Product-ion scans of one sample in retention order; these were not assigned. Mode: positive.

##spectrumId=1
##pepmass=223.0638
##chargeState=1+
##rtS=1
Ion m/z | abundance %
50.9566 | 14
56.9841 | 13
67.0930 | 16
134.9963 | 24
154.0130 | 18
158.0115 | 17
159.0504 | 20
177.8787 | 16
207.0339 | 25
223.0640 | 100

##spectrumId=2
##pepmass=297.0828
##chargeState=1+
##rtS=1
Ion m/z | abundance %
91.0576 | 22
256.2625 | 16
281.0534 | 15
283.0295 | 100

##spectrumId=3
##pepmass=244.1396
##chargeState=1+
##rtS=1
Ion m/z | abundance %
61.0294 | 2
82.9989 | 3
101.0087 | 9
119.0192 | 100
124.0247 | 3
137.0296 | 60
142.0350 | 55
160.0454 | 31
161.0417 | 7
161.0659 | 93
179.0764 | 71
184.0826 | 4
203.1123 | 3
207.2383 | 2

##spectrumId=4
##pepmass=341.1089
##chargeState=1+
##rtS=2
Ion m/z | abundance %
110.0081 | 7
134.1009 | 7
159.9987 | 7
299.0613 | 100
302.0577 | 7

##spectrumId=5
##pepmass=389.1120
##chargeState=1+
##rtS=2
Ion m/z | abundance %
54.6773 | 74
57.3989 | 70
57.9330 | 83
59.2338 | 93
60.2197 | 74
62.3559 | 67
65.7641 | 83
78.8656 | 93
195.2275 | 100
225.0425 | 95

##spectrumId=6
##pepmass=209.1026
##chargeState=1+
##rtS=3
Ion m/z | abundance %
80.0054 | 3
135.0803 | 32
149.0235 | 10
167.0554 | 100
169.0342 | 6
209.1019 | 7

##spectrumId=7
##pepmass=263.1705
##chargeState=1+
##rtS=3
Ion m/z | abundance %
51.9993 | 8
112.8732 | 9
119.0192 | 100
135.8289 | 10
137.0295 | 58
161.0416 | 15
161.0658 | 87
179.0533 | 15
179.0762 | 96

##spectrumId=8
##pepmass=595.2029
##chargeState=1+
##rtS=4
Ion m/z | abundance %
59.0613 | 100
65.0720 | 45
130.1149 | 62
169.1909 | 47
222.2038 | 54
234.2823 | 50
324.6994 | 56
356.7056 | 54

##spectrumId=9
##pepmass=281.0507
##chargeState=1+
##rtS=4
Ion m/z | abundance %
50.3504 | 62
86.6152 | 100
167.7492 | 79
190.9377 | 86
252.3982 | 79

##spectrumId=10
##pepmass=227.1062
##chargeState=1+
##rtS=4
Ion m/z | abundance %
92.1124 | 10
106.8765 | 11
115.8664 | 11
121.0167 | 60
139.0272 | 48
144.0321 | 100
162.0418 | 58
163.0636 | 38
167.0554 | 17
181.0744 | 40

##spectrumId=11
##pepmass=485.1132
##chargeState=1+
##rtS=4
Ion m/z | abundance %
51.0208 | 82
54.9460 | 79
57.9532 | 93
112.9289 | 84
143.0775 | 91
239.0871 | 100

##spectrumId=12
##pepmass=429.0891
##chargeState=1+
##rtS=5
Ion m/z | abundance %
51.1170 | 40
53.0449 | 44
82.1849 | 45
91.0579 | 100
94.0232 | 47
108.2452 | 44
194.7551 | 51
200.5470 | 50
324.4324 | 55

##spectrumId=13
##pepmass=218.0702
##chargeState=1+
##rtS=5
Ion m/z | abundance %
98.9756 | 80
116.9861 | 100
134.9973 | 78
179.1620 | 75

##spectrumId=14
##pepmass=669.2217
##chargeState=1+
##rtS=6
Ion m/z | abundance %
59.0613 | 100
66.0676 | 31
75.9323 | 35
128.1384 | 34
193.1466 | 38
445.7831 | 38

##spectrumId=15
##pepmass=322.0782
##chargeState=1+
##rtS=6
Ion m/z | abundance %
63.0515 | 34
117.0160 | 41
217.7986 | 42
299.0623 | 100

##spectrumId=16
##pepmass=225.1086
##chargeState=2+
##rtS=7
Ion m/z | abundance %
70.2335 | 1
72.5454 | 1
73.2344 | 1
76.7028 | 1
101.0087 | 8
114.0917 | 2
119.0192 | 62
124.0245 | 3
137.0295 | 38
142.0350 | 100
145.7039 | 2
160.0455 | 49
161.0660 | 36
165.0505 | 2
179.0766 | 29
184.0826 | 3
190.2392 | 2
201.0710 | 2
207.1490 | 2
218.6871 | 1
222.6167 | 1
227.0404 | 5

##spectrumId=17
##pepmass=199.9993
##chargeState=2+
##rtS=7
Ion m/z | abundance %
55.9586 | 4
56.9403 | 4
56.9659 | 4
81.6933 | 4
97.5814 | 4
98.9759 | 56
114.9829 | 11
116.9862 | 70
117.0398 | 4
117.8455 | 5
117.9706 | 4
132.9930 | 12
134.9966 | 100
135.0500 | 7
153.0069 | 36
153.9675 | 20
158.0127 | 10
158.9731 | 13
166.2269 | 4
171.9772 | 4
176.9830 | 68
194.9930 | 5

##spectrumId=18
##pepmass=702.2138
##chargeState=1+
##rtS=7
Ion m/z | abundance %
97.1243 | 66
112.9560 | 71
153.8190 | 73
355.0718 | 100
634.4301 | 73
692.1456 | 72

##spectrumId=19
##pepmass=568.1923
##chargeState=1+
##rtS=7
Ion m/z | abundance %
94.0780 | 81
319.8195 | 87
331.0383 | 81
367.3615 | 100

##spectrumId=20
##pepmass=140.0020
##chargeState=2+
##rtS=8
Ion m/z | abundance %
53.2257 | 5
53.3001 | 6
56.9656 | 16
62.3880 | 6
70.0658 | 6
98.0964 | 6
98.9758 | 73
100.8101 | 6
116.9726 | 17
116.9863 | 100
126.4167 | 7
134.9965 | 96
136.2252 | 7
136.3484 | 6
153.0076 | 30

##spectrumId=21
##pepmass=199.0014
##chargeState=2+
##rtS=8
Ion m/z | abundance %
94.8413 | 10
98.9763 | 14
102.0910 | 11
104.4069 | 10
116.9722 | 44
116.9860 | 21
131.9951 | 19
134.9969 | 18
141.3218 | 12
142.8456 | 10
153.0061 | 13
175.9853 | 100

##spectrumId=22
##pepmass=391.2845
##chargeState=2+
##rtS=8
Ion m/z | abundance %
57.0708 | 25
58.4924 | 21
95.0080 | 24
114.0004 | 25
122.2266 | 23
149.0234 | 100
196.9422 | 25
215.9270 | 25
234.0009 | 26
234.4679 | 25
307.2144 | 24

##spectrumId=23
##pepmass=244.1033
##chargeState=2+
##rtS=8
Ion m/z | abundance %
50.9405 | 2
65.1483 | 2
67.1616 | 2
75.6982 | 2
86.3982 | 2
101.0085 | 10
110.5333 | 2
119.0192 | 100
124.0249 | 4
126.2378 | 2
133.3078 | 2
137.0296 | 63
137.1114 | 2
142.0350 | 56
160.0455 | 30
161.0412 | 7
161.0659 | 81
179.0764 | 75
184.0821 | 5

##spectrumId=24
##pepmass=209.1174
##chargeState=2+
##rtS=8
Ion m/z | abundance %
51.3834 | 3
52.6743 | 3
63.5447 | 4
95.4085 | 4
95.4148 | 5
104.2694 | 4
107.0270 | 6
116.0591 | 4
128.2997 | 4
129.3616 | 4
135.0806 | 30
145.0358 | 5
149.0232 | 12
149.0453 | 10
167.0555 | 100
169.0349 | 8
192.1049 | 4

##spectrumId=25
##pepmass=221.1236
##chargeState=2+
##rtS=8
Ion m/z | abundance %
51.6194 | 31
55.5003 | 39
61.0857 | 37
64.2360 | 37
68.1545 | 38
76.7960 | 49
108.7915 | 43
119.0192 | 100
136.3785 | 43

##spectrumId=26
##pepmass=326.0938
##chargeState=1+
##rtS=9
Ion m/z | abundance %
102.0800 | 12
261.0306 | 100
276.2704 | 16
309.7073 | 14
320.2555 | 14

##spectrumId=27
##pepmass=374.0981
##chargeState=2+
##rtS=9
Ion m/z | abundance %
54.1119 | 51
66.1395 | 48
74.6349 | 48
82.8047 | 43
88.1242 | 49
91.0576 | 100
113.1821 | 46

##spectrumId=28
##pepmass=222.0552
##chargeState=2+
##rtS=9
Ion m/z | abundance %
61.0772 | 6
98.9758 | 73
116.9863 | 100
134.9964 | 80
135.0337 | 8
153.0076 | 20
158.0125 | 49
176.0225 | 13
201.1327 | 10

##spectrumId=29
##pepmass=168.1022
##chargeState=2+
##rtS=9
Ion m/z | abundance %
50.9963 | 11
53.1095 | 10
62.6472 | 11
78.0800 | 12
81.7737 | 11
86.0972 | 28
94.6288 | 13
98.0974 | 13
103.1349 | 12
109.0652 | 81
125.1079 | 16
126.0915 | 46
151.0753 | 30
168.1019 | 100
184.7901 | 12

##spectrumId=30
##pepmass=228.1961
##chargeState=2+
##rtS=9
Ion m/z | abundance %
83.0861 | 64
97.1024 | 65
109.1016 | 100
223.9199 | 74
239.1140 | 67
240.9665 | 66
244.5066 | 67

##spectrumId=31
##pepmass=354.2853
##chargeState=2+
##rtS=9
Ion m/z | abundance %
52.8438 | 36
73.8791 | 29
75.4340 | 34
103.0757 | 100
105.9764 | 32
199.2575 | 36
285.0507 | 37
357.7313 | 33

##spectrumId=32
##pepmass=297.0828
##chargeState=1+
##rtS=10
Ion m/z | abundance %
80.9484 | 50
88.8870 | 14
91.0582 | 21
104.9925 | 19
111.1093 | 16
132.9873 | 30
135.8319 | 13
162.9982 | 35
181.0081 | 79
281.0519 | 28
283.0302 | 100

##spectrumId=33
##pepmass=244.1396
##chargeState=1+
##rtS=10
Ion m/z | abundance %
82.9456 | 2
119.0191 | 1
137.0294 | 2
142.0349 | 1
161.0662 | 2
179.0759 | 2
203.0526 | 100

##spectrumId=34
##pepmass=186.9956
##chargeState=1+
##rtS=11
Ion m/z | abundance %
104.9927 | 100

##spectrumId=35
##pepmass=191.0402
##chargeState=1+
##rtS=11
Ion m/z | abundance %
62.9827 | 2
173.0297 | 14
191.0403 | 100

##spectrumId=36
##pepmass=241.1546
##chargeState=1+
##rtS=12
Ion m/z | abundance %
62.9826 | 27
77.9457 | 2
80.9484 | 10
82.9454 | 9
98.9197 | 12
98.9759 | 3
116.9856 | 2
181.0086 | 3
188.0533 | 3
223.0645 | 3
225.0427 | 10
241.1544 | 100

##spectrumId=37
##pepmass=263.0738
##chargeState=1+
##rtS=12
Ion m/z | abundance %
54.8954 | 2
62.9826 | 51
80.9485 | 18
82.9455 | 21
98.9195 | 100
104.9928 | 10
120.9666 | 4
122.9652 | 2
137.0276 | 3
144.9857 | 2
203.0525 | 33
263.0734 | 27

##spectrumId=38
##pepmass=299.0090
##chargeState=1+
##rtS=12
Ion m/z | abundance %
62.9826 | 7
80.9485 | 2
82.9455 | 2
98.9194 | 1
104.9927 | 3
135.0029 | 100
180.8955 | 1
181.0086 | 1

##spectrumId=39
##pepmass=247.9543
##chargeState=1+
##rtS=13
Ion m/z | abundance %
68.0000 | 3
80.9484 | 4
82.9456 | 100
86.0179 | 3
104.9926 | 37
105.9961 | 34
110.0225 | 3
169.8373 | 3

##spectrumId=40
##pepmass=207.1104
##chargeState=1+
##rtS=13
Ion m/z | abundance %
62.9825 | 9
67.9810 | 3
80.9486 | 3
82.9459 | 3
100.8798 | 3
104.9930 | 3
142.0396 | 3
166.0840 | 12
207.1104 | 100

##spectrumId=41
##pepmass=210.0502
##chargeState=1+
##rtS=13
Ion m/z | abundance %
71.9776 | 7
100.8567 | 7
105.0955 | 6
135.9342 | 6
137.9260 | 7
146.0189 | 7
210.0501 | 100

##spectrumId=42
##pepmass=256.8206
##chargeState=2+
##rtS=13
Ion m/z | abundance %
80.9485 | 100
82.9456 | 32
138.9064 | 6
140.9035 | 5
198.8625 | 2

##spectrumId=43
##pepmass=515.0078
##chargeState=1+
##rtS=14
Ion m/z | abundance %
80.9486 | 5
82.9456 | 2
104.9927 | 85
128.9536 | 22
186.9954 | 100
220.9095 | 1
222.9056 | 2
268.9984 | 42
292.9615 | 2

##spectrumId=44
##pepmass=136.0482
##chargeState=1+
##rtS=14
Ion m/z | abundance %
91.0547 | 1
136.0481 | 100

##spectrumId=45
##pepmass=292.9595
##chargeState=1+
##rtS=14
Ion m/z | abundance %
62.9825 | 1
128.9536 | 100

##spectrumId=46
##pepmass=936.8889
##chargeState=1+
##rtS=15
Ion m/z | abundance %
69.0404 | 31
80.9489 | 40
104.9933 | 60
128.9543 | 56
244.9542 | 100
246.9510 | 39
252.0200 | 42
268.9991 | 69
303.0944 | 39
306.7411 | 40
472.4543 | 43
543.7023 | 38
636.3406 | 40

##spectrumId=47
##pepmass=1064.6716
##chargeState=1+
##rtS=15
Ion m/z | abundance %
77.0695 | 65
86.8732 | 78
171.7991 | 97
244.9540 | 100
297.3172 | 90
353.1858 | 79
413.3937 | 88
607.9014 | 81

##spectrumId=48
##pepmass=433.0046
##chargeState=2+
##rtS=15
Ion m/z | abundance %
80.9485 | 30
82.9456 | 10
104.9927 | 100
128.9536 | 7
138.9065 | 3
140.9035 | 3
186.9954 | 55
196.8652 | 2
198.8624 | 6
200.8594 | 1
256.8212 | 2
268.9976 | 6

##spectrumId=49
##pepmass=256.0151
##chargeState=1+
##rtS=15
Ion m/z | abundance %
210.9820 | 1
256.0149 | 100

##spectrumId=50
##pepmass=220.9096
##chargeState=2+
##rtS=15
Ion m/z | abundance %
80.9485 | 100
104.9927 | 8
138.9063 | 2

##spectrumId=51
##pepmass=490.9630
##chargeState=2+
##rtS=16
Ion m/z | abundance %
66.1538 | 1
80.9485 | 100
82.9456 | 20
104.9927 | 73
128.9534 | 14
138.9065 | 15
140.9036 | 10
162.9510 | 5
186.9954 | 59
196.8650 | 11
198.8621 | 21
200.8592 | 3
244.9286 | 2
244.9540 | 34
254.8241 | 6
256.8205 | 17
258.8165 | 6
268.9980 | 14
318.3652 | 2
356.5207 | 1
437.0067 | 1
515.8789 | 2

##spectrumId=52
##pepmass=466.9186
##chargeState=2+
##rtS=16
Ion m/z | abundance %
53.8953 | 1
64.8718 | 1
76.4629 | 1
80.9485 | 100
89.3723 | 1
104.9927 | 94
115.6755 | 2
128.9536 | 16
150.9765 | 2
162.9510 | 12
176.8259 | 2
177.8854 | 2
186.9953 | 43
191.9756 | 1
220.9093 | 6
244.9539 | 64
247.2752 | 2
268.9985 | 9
316.0096 | 2

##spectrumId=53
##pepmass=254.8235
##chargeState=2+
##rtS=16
Ion m/z | abundance %
80.9485 | 100
104.9928 | 1
138.9065 | 9
196.8651 | 2

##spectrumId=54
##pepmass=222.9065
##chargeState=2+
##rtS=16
Ion m/z | abundance %
80.9485 | 98
82.9456 | 100
104.9927 | 22
140.9036 | 3
164.9205 | 3
225.0428 | 9

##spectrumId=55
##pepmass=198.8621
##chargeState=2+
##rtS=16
Ion m/z | abundance %
80.9485 | 100
82.9456 | 49

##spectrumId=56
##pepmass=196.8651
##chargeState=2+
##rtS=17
Ion m/z | abundance %
80.9485 | 100

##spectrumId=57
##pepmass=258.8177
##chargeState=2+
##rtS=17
Ion m/z | abundance %
80.9485 | 98
82.9456 | 100
138.9065 | 3
140.9035 | 13
142.9008 | 2
154.9690 | 5
198.8614 | 1
200.8594 | 2

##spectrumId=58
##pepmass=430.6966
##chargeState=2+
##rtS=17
Ion m/z | abundance %
55.9715 | 1
80.9485 | 100
82.9456 | 17
135.0030 | 3
138.9065 | 13
140.9033 | 6
177.9177 | 1
196.8651 | 19
198.8623 | 14
254.8232 | 4
256.8205 | 9
268.5422 | 1
439.1981 | 1

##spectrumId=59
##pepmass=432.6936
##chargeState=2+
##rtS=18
Ion m/z | abundance %
80.9486 | 50
82.9456 | 19
104.9927 | 100
128.9536 | 10
138.9061 | 5
140.9032 | 4
186.9954 | 61
196.8654 | 6
198.8622 | 11
200.8594 | 2
256.8198 | 5
258.8177 | 2
268.9987 | 5

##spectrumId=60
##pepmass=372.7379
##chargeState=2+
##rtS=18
Ion m/z | abundance %
73.0475 | 1
80.9486 | 100
82.9456 | 20
91.0581 | 6
91.0628 | 1
108.0146 | 1
110.1041 | 1
124.5249 | 1
131.1349 | 1
138.9066 | 19
140.9035 | 11
153.0964 | 1
174.9955 | 2
196.8650 | 12
198.8622 | 14
229.3044 | 1
254.8226 | 1
256.8203 | 3
285.0086 | 1
286.0102 | 1
287.0077 | 2
314.3374 | 1

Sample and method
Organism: Homo sapiens
MS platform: Thermo Scientific Q Exactive Orbitrap
Clinical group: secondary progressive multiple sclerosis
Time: 1 month after transplantation
Method: lipidomics positive mode
Material: cerebrospinal fluid
Treatment: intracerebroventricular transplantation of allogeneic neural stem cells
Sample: time group: FU1
Data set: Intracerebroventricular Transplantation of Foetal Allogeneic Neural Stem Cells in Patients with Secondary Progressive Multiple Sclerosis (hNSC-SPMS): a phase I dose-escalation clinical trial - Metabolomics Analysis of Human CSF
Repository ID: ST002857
